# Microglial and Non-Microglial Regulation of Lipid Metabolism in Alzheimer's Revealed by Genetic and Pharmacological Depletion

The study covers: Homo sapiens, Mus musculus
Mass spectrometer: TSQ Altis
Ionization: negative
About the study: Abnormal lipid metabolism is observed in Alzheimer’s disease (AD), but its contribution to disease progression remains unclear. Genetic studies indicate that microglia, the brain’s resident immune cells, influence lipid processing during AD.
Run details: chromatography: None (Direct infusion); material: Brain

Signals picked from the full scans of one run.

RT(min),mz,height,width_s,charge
0.75,812.9,8.2e4,6,-
0.75,902.5,7.8e4,10,-
0.75,830.0,7.1e4,5,-
0.75,937.6,6.9e4,6,-
0.75,930.0,6.5e4,9,-
0.75,624.4,6.5e4,6,-
0.75,981.6,6.1e4,14,-
0.75,672.2,5.7e4,15,-
0.75,864.0,5.0e4,6,-
0.76,720.8,1.2e5,7,-
0.76,600.9,8.9e4,8,-
0.76,754.2,8.9e4,6,-
0.76,811.8,7.6e4,13,-
0.76,610.3,7.2e4,5,-
0.76,724.8,7.0e4,4,-
0.76,997.2,6.5e4,7,-
0.76,623.7,5.9e4,8,-
0.76,897.6,5.8e4,5,-
0.76,614.0,5.2e4,20,-
0.76,942.6,4.5e4,20,-
0.78,716.9,9.8e4,11,-
0.78,759.4,7.5e4,7,-
0.78,864.9,7.5e4,8,-
0.78,649.6,7.2e4,4,-
0.78,959.6,5.6e4,28,-
0.78,874.1,5.5e4,10,-
0.78,894.1,5.5e4,7,-
0.78,619.9,5.3e4,4,-
0.79,684.0,1.3e5,7,-
0.79,738.2,1.1e5,9,-
0.79,630.6,8.1e4,5,-
0.79,691.4,7.2e4,10,-
0.79,872.2,7.1e4,9,-
0.79,960.1,7.0e4,6,-
0.79,689.8,5.7e4,16,-
0.79,628.0,5.4e4,4,-
0.79,966.9,5.2e4,14,-
0.80,887.7,9.5e4,6,-
0.80,715.1,8.4e4,11,-
0.80,908.5,7.8e4,22,-
0.80,680.2,7.1e4,10,-
0.80,631.6,7.1e4,42,-
0.80,858.7,6.6e4,4,-
0.80,652.0,6.1e4,9,-
0.80,703.7,5.9e4,6,-
0.80,639.9,5.2e4,9,-
0.80,951.8,4.8e4,8,-
0.80,918.0,4.0e4,8,-
0.82,852.8,8.5e4,6,-
0.82,807.8,8.4e4,8,-
0.82,830.3,7.4e4,4,-
0.82,610.9,6.9e4,25,-
0.82,733.6,6.7e4,12,-
0.82,622.5,6.7e4,11,-
0.82,977.0,6.1e4,5,-
0.82,973.4,5.2e4,21,-
0.82,912.1,4.9e4,6,1
0.82,972.6,4.9e4,16,-
0.82,982.9,4.5e4,13,-
0.82,969.7,4.2e4,9,-
0.83,799.4,7.8e4,7,-
0.83,900.2,6.1e4,4,-
0.83,661.7,5.6e4,3,-
0.84,852.0,8.0e4,7,-
0.84,717.6,7.8e4,26,-
0.84,937.1,4.8e4,10,-
0.84,905.5,4.6e4,8,-
0.84,925.2,3.8e4,9,-
0.86,884.2,8.6e4,8,-
0.86,733.0,7.2e4,5,-
0.86,912.6,6.6e4,9,-
0.86,937.9,5.5e4,6,-
0.86,947.7,5.2e4,16,-
0.86,939.6,4.1e4,6,-
0.87,761.1,9.5e4,8,-
0.87,817.8,8.8e4,6,-
0.87,669.5,8.3e4,17,-
0.87,845.9,7.8e4,6,-
0.87,607.4,5.8e4,10,-
0.87,979.8,5.1e4,4,-
0.88,718.2,9.5e4,20,-
0.88,981.1,7.0e4,5,-
0.88,998.6,3.8e4,7,-
0.90,786.0,7.3e4,11,-
0.90,989.5,6.7e4,6,-
0.90,959.0,5.6e4,8,-
0.90,996.3,3.6e4,3,-
0.91,898.4,7.0e4,6,-
0.91,616.8,6.1e4,14,-
0.91,899.9,5.4e4,6,-
0.92,700.8,1.1e5,6,-
0.92,946.6,7.0e4,23,-
0.92,805.8,6.7e4,3,-
0.92,690.9,6.3e4,9,-
0.94,813.5,7.8e4,14,-
0.94,892.1,6.2e4,18,-
